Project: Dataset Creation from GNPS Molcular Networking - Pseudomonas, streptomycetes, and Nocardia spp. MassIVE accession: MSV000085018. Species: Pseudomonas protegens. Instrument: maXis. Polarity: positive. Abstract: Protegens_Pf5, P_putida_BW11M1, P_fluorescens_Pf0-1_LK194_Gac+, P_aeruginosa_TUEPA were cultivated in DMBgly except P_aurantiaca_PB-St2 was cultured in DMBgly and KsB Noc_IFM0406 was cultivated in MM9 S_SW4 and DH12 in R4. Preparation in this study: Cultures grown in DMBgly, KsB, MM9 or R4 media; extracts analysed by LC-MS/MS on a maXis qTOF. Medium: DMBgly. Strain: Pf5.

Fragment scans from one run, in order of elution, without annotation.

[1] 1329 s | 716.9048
peak_mz;Height
86.0966;42
87.0997;2
199.1818;2
201.1229;3
294.2799;5
296.1961;2
312.2908;100
313.2942;21
314.2966;2
325.0675;2
340.2854;44
341.2899;11
342.0789;3
397.0167;3
455.1644;2
552.3631;5
577.5162;2
655.2782;6
665.4515;2

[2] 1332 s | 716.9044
peak_mz;Height
86.0967;43
213.0861;2
294.2777;4
312.2903;100
313.2938;19
314.2087;2
314.2958;2
325.0653;2
340.2855;39
341.2878;8
342.0786;3
429.9677;2
455.1624;3
552.3643;5
553.3694;2
655.2796;4

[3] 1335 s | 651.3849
peak_mz;Height
86.0967;62
146.0270;24
172.0431;6
206.0303;9
235.0738;5
284.2589;100
285.2624;21
307.0545;7
309.0704;11
312.2537;44
313.2584;6
325.0656;12
379.0575;29
380.0614;7
381.0723;5
411.0815;6
429.0909;8
446.1176;6
514.0931;37
515.0950;11
516.0955;6
524.3315;5

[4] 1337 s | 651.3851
peak_mz;Height
86.0964;60
146.0275;31
172.0429;9
206.0309;10
284.2592;100
285.2626;15
307.0554;5
309.0701;10
312.2541;41
313.2568;10
325.0652;16
326.1717;5
348.1600;7
379.0576;33
380.0595;7
381.0749;6
411.0817;5
429.0894;10
514.0944;32
515.0963;9
516.0941;5
524.3334;6

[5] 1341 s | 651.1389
peak_mz;Height
86.0966;45
128.0528;7
146.0273;57
172.0428;16
260.0206;11
284.2589;32
307.0547;27
309.0696;29
312.2540;10
325.0659;13
335.0856;9
347.0851;9
367.0581;11
379.0574;100
380.0610;21
381.0542;10
381.0737;18
411.0799;21
429.0905;9
470.1064;9
482.1177;10
514.0943;12

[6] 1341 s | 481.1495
peak_mz;Height
120.0442;2
179.0605;4
190.0326;3
197.0706;3
204.0484;4
298.0976;3
300.1125;4
326.0930;78
327.0961;16
328.0998;2
344.1034;100
345.1066;25
346.1105;3

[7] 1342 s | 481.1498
peak_mz;Height
120.0447;4
179.0611;5
197.0711;3
298.0977;3
300.1145;3
326.0928;73
327.0964;18
344.1037;100
345.1071;23
346.1101;4

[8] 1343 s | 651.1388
peak_mz;Height
86.0963;14
128.0530;7
146.0273;50
172.0430;14
206.0311;7
260.0209;12
284.2600;8
294.0586;8
307.0543;20
309.0697;21
325.0664;8
335.0860;7
367.0579;7
376.1124;7
379.0578;100
380.0611;24
381.0723;17
411.0809;18
429.0910;7
470.1072;8
482.1185;14
514.0931;9

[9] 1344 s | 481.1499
peak_mz;Height
120.0445;4
179.0606;5
197.0709;4
298.0984;2
300.1132;4
326.0930;74
327.0957;18
328.0992;2
344.1036;100
345.1068;26
346.1102;2

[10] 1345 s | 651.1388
peak_mz;Height
86.0967;8
128.0530;7
146.0272;56
172.0427;14
206.0313;8
260.0202;12
294.0577;7
307.0539;22
309.0699;27
325.0659;6
335.0856;7
367.0570;10
369.0731;6
376.1118;7
379.0575;100
380.0610;26
381.0716;20
411.0807;16
429.0912;8
469.1092;9
482.1184;13
514.0931;11

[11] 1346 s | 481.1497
peak_mz;Height
120.0441;3
179.0606;4
197.0711;4
298.0983;2
300.1134;4
326.0929;71
327.0961;16
344.1036;100
345.1068;24
346.1093;3

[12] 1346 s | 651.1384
peak_mz;Height
86.0965;13
146.0272;56
172.0432;11
206.0306;9
260.0199;9
294.0583;8
307.0541;20
308.0588;7
309.0695;27
325.0656;6
333.0693;7
335.0852;8
367.0572;10
379.0575;100
380.0606;19
381.0726;20
411.0805;19
429.0920;9
469.1113;8
470.1121;6
482.1174;12
514.0937;12

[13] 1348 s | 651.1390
peak_mz;Height
86.0963;13
128.0533;8
146.0271;55
172.0430;15
190.0323;7
206.0312;9
260.0202;9
294.0587;8
307.0539;17
309.0699;24
325.0664;9
326.0312;6
335.0858;9
367.0578;10
379.0574;100
380.0608;24
381.0575;8
381.0736;16
411.0804;15
469.1077;7
482.1183;14
514.0956;10

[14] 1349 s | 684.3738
peak_mz;Height
133.0871;16
190.0538;27
282.2428;65
307.0552;13
325.0649;55
326.0703;19
327.0803;23
374.2340;15
433.2410;21
433.7384;15
461.1074;54
462.1125;25
515.1167;34
547.4733;46
549.4875;69
634.8361;15
652.1639;23
652.3760;84
652.8790;55
653.1726;14
653.3824;30
684.3747;100

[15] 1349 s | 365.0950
peak_mz;Height
95.0853;3
113.0958;2
120.0449;9
170.0605;48
171.0633;8
178.0325;100
179.0364;11
180.0277;5
188.0712;78
188.9181;3
189.0748;11
315.1499;4
346.0737;2
348.0532;3

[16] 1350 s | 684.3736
peak_mz;Height
190.0540;4
282.2437;7
374.2363;4
433.2391;16
433.7423;10
497.7607;5
498.2613;4
549.4869;5
602.8416;10
603.3471;6
603.8455;3
609.3571;3
634.8438;5
635.3452;6
643.3712;5
652.3771;81
652.8783;59
653.3788;24
653.8785;7
654.3768;3
675.3697;5
684.3768;100

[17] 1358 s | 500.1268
peak_mz;Height
86.0971;8
120.0444;8
178.0323;13
190.0318;10
195.0906;7
204.0470;5
223.0880;5
259.1147;7
260.1220;6
288.0371;5
307.0545;13
308.0524;5
321.0686;7
323.1031;9
337.1162;7
339.0354;9
363.2802;100
364.2851;34
434.0716;8
462.0863;8
463.0916;7
468.2057;5

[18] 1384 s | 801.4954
peak_mz;Height
86.0955;1
89.0590;1
133.0862;2
134.0293;2
191.0350;1
206.0280;1
238.1458;1
307.0520;1
312.2896;2
324.0336;2
325.0364;1
325.0628;2
326.0677;1
327.0818;1
340.0296;1
340.2849;1
343.0793;2
358.1108;1
549.4921;1
575.4922;1
671.1149;1
801.4988;100

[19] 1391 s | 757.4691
peak_mz;Height
86.0961;1
123.1148;1
195.0033;1
213.0863;1
284.2559;1
286.1731;1
307.0529;1
325.0647;2
340.2879;1
398.1326;1
757.4721;100

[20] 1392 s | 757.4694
peak_mz;Height
86.0956;1
189.1119;1
190.0350;1
255.2313;1
260.0736;1
296.3321;1
301.1113;1
307.0522;1
312.2877;1
324.0341;1
325.0639;2
381.0360;1
406.1432;1
550.4926;1
577.5215;1
757.4719;100

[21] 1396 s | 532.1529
peak_mz;Height
178.0327;5
190.0322;10
232.0432;5
244.0433;7
301.0984;5
307.0544;10
309.0875;6
321.0699;4
323.1035;42
324.1072;8
329.0928;17
330.0969;4
345.0699;7
347.1035;100
348.1064;21
351.0801;14
363.0805;42
364.0833;11
367.1223;4
381.0916;7
482.1180;7
500.1287;14

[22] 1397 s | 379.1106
peak_mz;Height
178.0324;62
179.0356;7
184.0759;100
185.0800;13
202.0867;69
203.0901;10
289.0102;2

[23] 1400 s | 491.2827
peak_mz;Height
178.0332;4
187.0403;17
229.0867;6
236.0159;9
237.0236;39
240.1526;6
273.1134;30
274.1173;7
308.0555;3
311.2025;4
322.0887;32
323.0960;100
324.1004;17
325.0920;8
355.2278;27
356.2331;3
404.2046;8
405.2113;34
406.2141;8
407.2137;3
489.3423;19
491.2832;40

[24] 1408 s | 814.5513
peak_mz;Height
86.0966;8
187.1445;13
203.1032;7
213.0876;22
215.1393;24
231.0984;7
245.1860;9
312.2903;41
313.2944;9
322.2749;5
326.1713;14
340.2852;100
341.2887;24
344.1827;7
346.2336;5
469.3275;28
470.3303;8
475.2775;5
552.3651;53
553.3685;16
570.3757;7
665.4503;12

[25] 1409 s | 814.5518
peak_mz;Height
86.0962;6
187.1448;9
203.1025;8
213.0876;21
215.1395;24
231.0981;9
245.1860;8
308.1617;4
312.2901;43
313.2935;9
326.1717;16
340.2852;100
341.2889;19
346.2336;5
469.3276;27
470.3313;7
526.3491;5
552.3644;49
553.3674;17
570.3765;8
665.4473;12
666.4532;6

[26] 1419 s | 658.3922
peak_mz;Height
86.0965;55
87.1000;4
201.1239;3
213.0881;3
217.0656;3
235.0747;5
294.2811;4
312.1559;5
312.2903;100
313.2933;21
314.2968;3
318.2030;2
322.2747;2
340.2854;41
341.2888;9
348.1592;7
461.2430;2
521.4574;2
552.2705;4
552.3657;4
651.4321;5

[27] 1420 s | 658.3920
peak_mz;Height
72.0803;3
86.0964;53
201.1236;2
213.0879;3
235.0750;4
294.2800;4
312.1569;5
312.2903;100
313.2939;18
314.2977;3
322.2742;2
340.2852;40
341.2888;9
348.1593;4
417.1823;3
469.3279;2
521.4581;4
552.2687;4
552.3653;6
651.4316;3

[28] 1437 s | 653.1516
peak_mz;Height
86.0964;7
190.0330;3
260.0207;8
280.0434;3
295.1071;2
307.0543;4
309.0696;3
312.2905;5
325.0638;2
326.0725;3
327.0782;2
333.0701;39
334.0737;9
335.0843;4
346.0773;4
367.0581;8
379.0578;100
380.0608;26
381.0553;11
382.0570;3

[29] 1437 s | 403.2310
peak_mz;Height
120.0436;8
158.0380;25
178.0316;5
185.0612;100
186.0618;7
187.0550;5
205.0497;12
223.0607;63
224.0629;5
231.0339;6
235.0444;16
255.0762;15
265.1081;18
267.1765;58
268.1788;8
282.0690;6
314.0912;6
341.2408;5
356.1040;7
384.0989;36
385.1025;13
401.2896;5

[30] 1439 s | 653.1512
peak_mz;Height
86.0967;7
190.0320;4
260.0209;8
295.1084;2
307.0549;3
309.0708;2
312.2902;4
325.0659;3
326.0726;3
327.0791;4
333.0704;35
334.0734;8
346.0771;5
367.0587;6
368.0609;3
379.0577;100
380.0607;24
381.0563;9
382.0571;2
482.1211;2

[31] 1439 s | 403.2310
peak_mz;Height
158.0375;34
159.0427;6
185.0613;100
205.0489;6
223.0606;46
224.0641;8
230.0813;10
235.0426;12
255.0766;11
256.0795;8
265.1081;18
267.1758;61
268.1779;8
282.0686;10
283.2656;6
313.0847;9
314.0939;8
317.1585;6
341.2375;12
384.0990;16
385.1026;6
401.2870;6

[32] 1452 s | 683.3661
peak_mz;Height
86.0972;22
133.0877;10
190.0334;10
221.0741;12
227.2014;26
251.0180;14
276.1142;12
307.0514;14
310.2743;55
311.2787;17
312.2910;35
324.0314;12
325.0649;67
326.0688;19
327.0584;25
327.0791;12
347.0503;21
353.2292;13
356.0594;100
357.0628;31
539.2365;11
547.4723;20

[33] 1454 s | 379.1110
peak_mz;Height
120.0441;4
170.0603;11
178.0324;44
184.0763;50
188.0712;26
189.0757;4
190.0326;100
191.0356;6
192.0482;24
202.0870;36
230.0284;11
232.0435;6
236.0204;69
259.0096;10
264.0149;6
267.1929;5
289.0110;9
313.2058;4
335.1216;6
361.1003;26
362.1034;6
379.1116;9

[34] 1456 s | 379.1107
peak_mz;Height
170.0610;5
178.0325;49
184.0762;81
185.0795;8
188.0707;18
190.0323;100
191.0386;5
192.0482;24
202.0867;44
203.0895;7
230.0280;10
232.0431;4
236.0205;71
259.0097;13
261.0063;8
264.0161;8
267.1938;8
289.0098;6
335.1210;8
361.1013;30
362.1034;6
379.1099;11

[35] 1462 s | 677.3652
peak_mz;Height
86.0965;45
312.2903;55
313.2928;14
325.0632;14
327.0782;17
333.9906;14
340.2865;18
341.2910;11
349.0628;11
350.0686;37
351.0746;12
352.0676;22
356.0604;29
380.2785;41
381.0378;16
595.8344;12
596.3398;11
645.3690;100
645.8715;86
646.3724;20
646.8752;11
677.3686;64

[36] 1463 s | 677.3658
peak_mz;Height
86.0965;22
312.2900;43
313.2946;8
325.0651;12
333.9912;8
340.2852;12
341.2880;6
350.0707;15
351.0727;6
352.0668;4
356.0589;21
380.2756;8
411.2077;10
443.2072;8
595.8354;9
596.3356;9
628.3399;5
636.8622;7
645.3701;100
645.8699;63
646.3698;30
677.3677;50

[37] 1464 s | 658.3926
peak_mz;Height
72.0805;3
86.0966;69
87.1000;4
201.1243;3
213.0872;6
294.2794;4
312.1547;3
312.2904;100
313.2936;24
314.2969;3
326.1719;3
331.0701;7
340.2855;41
341.2885;9
348.1598;4
352.1547;8
465.2368;3
521.4584;6
552.2721;4
552.3649;6
553.3688;3
651.4334;3

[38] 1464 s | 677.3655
peak_mz;Height
86.0966;10
312.2903;19
313.2950;4
340.2852;7
350.0720;4
356.0587;4
411.2093;7
411.7084;4
443.2074;11
443.7097;6
475.7301;4
476.2316;4
507.7299;4
595.8355;6
596.3360;7
627.8331;5
628.3367;7
645.3698;100
645.8708;69
646.3723;30
646.8737;7
677.3693;75

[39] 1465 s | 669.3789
peak_mz;Height
72.0803;3
86.0966;50
89.0602;2
133.0851;2
208.0432;7
294.2789;6
307.0542;4
312.2905;100
313.2937;24
324.0323;4
325.0409;7
325.0643;11
326.0432;3
327.0804;2
340.2855;27
341.2887;6
349.0679;2
462.0019;3
552.3632;3
574.2555;3
637.8818;3
669.3803;4

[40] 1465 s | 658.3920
peak_mz;Height
86.0965;78
87.1004;3
205.1180;2
213.0885;4
294.2800;6
312.1560;5
312.2902;100
313.2939;23
314.2971;3
334.1428;3
340.2853;43
341.2883;10
348.1570;4
352.1555;6
383.2297;3
461.2415;3
465.2364;5
521.4561;4
552.2727;5
552.3643;8
553.3707;2
651.4355;3

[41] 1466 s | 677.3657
peak_mz;Height
86.0964;10
312.2912;15
340.2848;5
349.0617;4
356.0599;5
411.2089;10
411.7099;5
443.2079;10
443.7090;5
595.8354;11
596.3383;8
627.8346;5
628.3354;6
636.3664;4
645.3698;100
645.8706;66
646.3724;29
646.8735;8
647.3717;5
648.3770;4
668.3628;5
677.3683;78

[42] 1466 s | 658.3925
peak_mz;Height
72.0812;3
86.0966;81
87.1002;6
213.0869;4
294.2805;4
312.1561;3
312.2905;100
313.2940;23
314.2967;3
334.1449;4
340.2852;37
341.2889;8
348.1589;5
352.1532;6
435.1918;2
461.2445;2
465.2379;3
521.4601;4
534.2593;2
552.2704;6
552.3650;8
651.4343;3

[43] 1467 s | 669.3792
peak_mz;Height
72.0814;4
86.0967;51
87.0992;5
133.0862;2
208.0427;4
284.1622;3
294.2802;4
307.0534;4
312.2902;100
313.2932;26
314.2953;3
324.0314;6
325.0388;6
325.0640;9
340.2854;31
341.2898;6
349.0620;4
462.0004;3
552.3649;3
574.2512;3
637.3804;3
669.3806;4

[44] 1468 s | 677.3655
peak_mz;Height
86.0967;12
312.2904;19
313.2941;4
325.0659;6
340.2862;4
349.0632;8
356.0601;6
411.2081;10
443.2089;14
443.7079;7
595.8358;10
596.3370;6
627.8352;9
628.3392;5
636.3650;4
636.8666;4
645.3696;100
645.8712;74
646.3737;35
646.8745;9
647.3732;5
677.3692;100

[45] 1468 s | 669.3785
peak_mz;Height
72.0812;5
86.0968;54
87.0998;4
133.0866;3
208.0427;6
294.2788;7
307.0531;4
312.2907;100
313.2939;26
324.0334;6
325.0404;8
325.0656;10
326.0682;4
340.2856;33
341.2883;7
349.0624;6
462.0029;3
536.0672;3
574.2491;3
637.3781;3
638.8618;3
669.3810;5

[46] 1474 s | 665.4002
peak_mz;Height
86.0965;56
208.0430;11
235.0752;5
294.2809;5
312.2903;100
313.2939;18
324.0336;17
325.0404;19
325.0659;7
326.0461;7
326.1701;5
340.2859;41
341.2890;7
348.1604;6
458.9983;4
460.0052;7
462.0019;4
465.2389;3
521.4569;4
552.2707;6
552.3661;7
663.4302;16

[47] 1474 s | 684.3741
peak_mz;Height
86.0969;13
89.0609;10
133.0857;11
190.0315;15
221.1407;5
299.2053;5
307.0542;12
312.2902;42
313.2949;8
325.0650;24
327.0800;11
340.2847;11
356.0595;100
357.0621;25
358.0632;9
362.1860;6
412.0865;6
450.2142;5
503.3065;24
547.4780;14
549.4890;37
684.3761;20

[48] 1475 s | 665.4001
peak_mz;Height
86.0965;56
87.1003;4
208.0437;5
213.0879;3
235.0751;4
294.2798;4
312.2904;100
313.2940;22
314.2974;3
324.0331;4
325.0403;6
325.0648;3
326.1719;5
340.2853;39
341.2883;8
348.1599;7
435.1902;3
461.2432;3
465.2387;4
552.2704;5
552.3655;6
663.4300;7

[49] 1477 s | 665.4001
peak_mz;Height
86.0965;69
87.1001;4
213.0876;3
217.0647;3
235.0747;5
261.1276;3
294.2801;5
312.2904;100
313.2942;24
314.2974;3
318.2033;3
326.1714;5
340.2854;43
341.2887;10
348.1595;6
435.1914;3
461.2430;3
465.2386;4
552.2708;7
552.3656;8
553.3672;3
663.4307;4

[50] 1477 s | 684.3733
peak_mz;Height
86.0967;7
312.2907;13
313.2932;4
340.2846;5
356.0587;23
357.0627;8
418.2168;4
450.2165;7
549.4893;5
602.8422;13
603.3439;10
634.8411;11
635.3431;9
635.8438;5
643.3725;5
652.3772;74
652.8784;55
653.3795;26
653.8818;7
675.3702;4
675.8715;5
684.3763;100

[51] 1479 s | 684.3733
peak_mz;Height
86.0967;6
312.2907;9
356.0593;24
357.0628;7
418.2159;3
450.2150;6
514.7375;4
602.8428;11
603.3433;8
634.8426;11
635.3439;8
635.8433;4
643.3734;4
652.3773;71
652.8791;54
653.3807;23
653.8814;7
655.3853;4
655.8860;3
675.3713;5
675.8732;4
684.3766;100

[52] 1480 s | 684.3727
peak_mz;Height
86.0967;5
312.2900;8
356.0591;28
357.0632;9
418.2168;3
450.2153;6
602.8422;13
603.3439;9
603.8452;4
634.8422;11
635.3428;9
635.8433;3
643.3713;4
652.3769;74
652.8784;53
653.3804;24
653.8810;7
654.3774;3
655.3852;4
675.3700;5
675.8730;3
684.3761;100

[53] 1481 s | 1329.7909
peak_mz;Height
552.3655;7
665.3542;72
665.4485;25
666.3580;23
666.4525;10
667.3550;8
778.4379;32
779.4414;13
796.5454;7
861.4761;60
862.4796;31
863.4794;10
990.5182;67
991.5208;36
992.5211;13
1012.6030;7
1143.6964;8
1265.7965;7
1311.7865;22
1312.7875;15
1313.7916;9
1329.7957;100

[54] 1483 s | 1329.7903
peak_mz;Height
552.3654;9
665.3549;87
665.4493;32
666.3583;31
666.4526;10
667.3571;8
778.4393;38
779.4417;16
843.4656;9
861.4766;72
862.4788;34
863.4827;11
972.5078;8
990.5192;73
991.5220;40
992.5239;17
1012.6012;8
1143.6945;11
1311.7867;27
1312.7888;19
1313.7900;13
1329.7961;100

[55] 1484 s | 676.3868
peak_mz;Height
72.0813;4
86.0966;56
87.0999;4
205.1186;4
294.2794;6
312.2905;100
313.2937;21
314.2963;3
327.0791;3
340.2850;29
341.2889;6
356.0592;42
442.2273;3
552.3668;3
627.3566;2
644.3877;13
644.8906;9
645.3692;15
645.8716;9
646.3735;4
667.3835;3
676.3877;23

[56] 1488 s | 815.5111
peak_mz;Height
86.0962;1
97.1009;1
147.0788;1
177.1119;1
288.1746;1
325.0659;1
326.0664;1
335.1556;1
391.1132;1
439.1277;1
459.1122;1
459.1350;1
487.0417;1
549.4886;1
563.5039;1
565.5107;1
603.5385;1
605.5451;1
606.5448;1
815.5148;100

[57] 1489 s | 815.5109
peak_mz;Height
86.0957;1
89.0603;1
230.0256;1
255.2402;1
312.2886;1
340.2860;1
360.0810;1
430.0967;1
458.1404;1
459.1439;1
487.0414;1
532.1091;1
563.5060;1
603.5374;1
604.5397;1
605.5476;1
815.5131;100

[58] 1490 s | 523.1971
peak_mz;Height
86.0966;16
89.0599;5
190.0306;2
206.0856;2
221.1083;17
222.1103;2
239.1187;33
240.1208;5
267.1127;8
268.1168;2
326.0942;4
342.1616;4
344.1041;24
345.1062;6
368.1400;100
369.1441;25
370.1461;2
386.1506;63
387.1539;22
388.1560;4

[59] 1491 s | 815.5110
peak_mz;Height
86.0962;1
89.0610;1
133.1003;1
285.1646;1
291.2345;1
325.0610;1
326.0714;1
368.0638;1
378.1368;1
381.0340;1
413.0948;1
429.0620;1
449.1981;1
459.1323;1
501.2216;1
532.1041;1
551.4943;1
605.5490;1
815.5140;100

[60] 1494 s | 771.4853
peak_mz;Height
86.0968;1
190.0330;1
242.0809;2
247.2075;1
313.2762;1
377.0565;1
380.0513;1
565.5092;1
603.1139;1
771.4879;100

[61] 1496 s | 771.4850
peak_mz;Height
89.0591;1
242.0813;1
292.2360;1
325.0638;1
564.5149;1
771.4877;100

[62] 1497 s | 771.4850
peak_mz;Height
89.0601;1
242.0799;1
771.4879;100

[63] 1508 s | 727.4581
peak_mz;Height
338.0494;1
727.4616;100
